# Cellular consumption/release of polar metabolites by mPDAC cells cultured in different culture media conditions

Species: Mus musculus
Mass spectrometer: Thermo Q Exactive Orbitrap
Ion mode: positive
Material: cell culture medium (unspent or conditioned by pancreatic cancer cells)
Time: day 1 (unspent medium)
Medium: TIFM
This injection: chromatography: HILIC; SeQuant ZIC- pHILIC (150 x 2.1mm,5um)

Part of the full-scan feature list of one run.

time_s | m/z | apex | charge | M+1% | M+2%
649 | 212.106 | 9.6e5 | - | - | -
649 | 104.092 | 8.4e5 | - | - | -
649 | 424.034 | 4.1e5 | - | - | -
649 | 865.320 | 2.9e5 | - | - | -
649 | 350.417 | 2.5e5 | - | - | -
649 | 313.200 | 2.1e5 | - | - | -
649 | 188.460 | 1.7e5 | - | - | -
649 | 85.211 | 1.5e5 | - | - | -
649 | 237.908 | 1.5e5 | - | - | -
649 | 88.780 | 1.4e5 | - | - | -
649 | 74.212 | 1.4e5 | - | - | -
649 | 74.540 | 1.3e5 | - | - | -
649 | 71.804 | 1.3e5 | - | - | -
649 | 75.486 | 1.2e5 | - | - | -
649 | 85.221 | 1.1e5 | - | - | -
649 | 75.805 | 1.0e5 | - | - | -
649 | 74.250 | 9.8e4 | - | - | -
651 | 109.124 | 7.1e5 | - | - | -
651 | 286.153 | 5.5e5 | - | - | -
651 | 305.147 | 2.4e5 | - | - | -
651 | 391.285 | 2.2e5 | - | - | -
651 | 224.283 | 2.1e5 | - | - | -
651 | 90.043 | 1.5e5 | - | - | -
651 | 79.115 | 1.3e5 | - | - | -
651 | 312.401 | 1.2e5 | - | - | -
651 | 73.306 | 1.2e5 | - | - | -
652 | 325.044 | 6.2e5 | - | - | -
652 | 342.070 | 2.9e5 | - | - | -
652 | 290.021 | 2.6e5 | - | - | -
652 | 341.044 | 2.3e5 | - | - | -
652 | 347.025 | 2.3e5 | - | - | -
652 | 85.261 | 1.8e5 | - | - | -
652 | 74.229 | 1.5e5 | - | - | -
652 | 287.219 | 1.5e5 | - | - | -
652 | 94.785 | 1.5e5 | - | - | -
652 | 173.116 | 1.5e5 | - | - | -
652 | 74.852 | 1.3e5 | - | - | -
653 | 260.062 | 1.9e5 | - | - | -
653 | 145.098 | 1.7e5 | - | - | -
653 | 85.204 | 1.5e5 | - | - | -
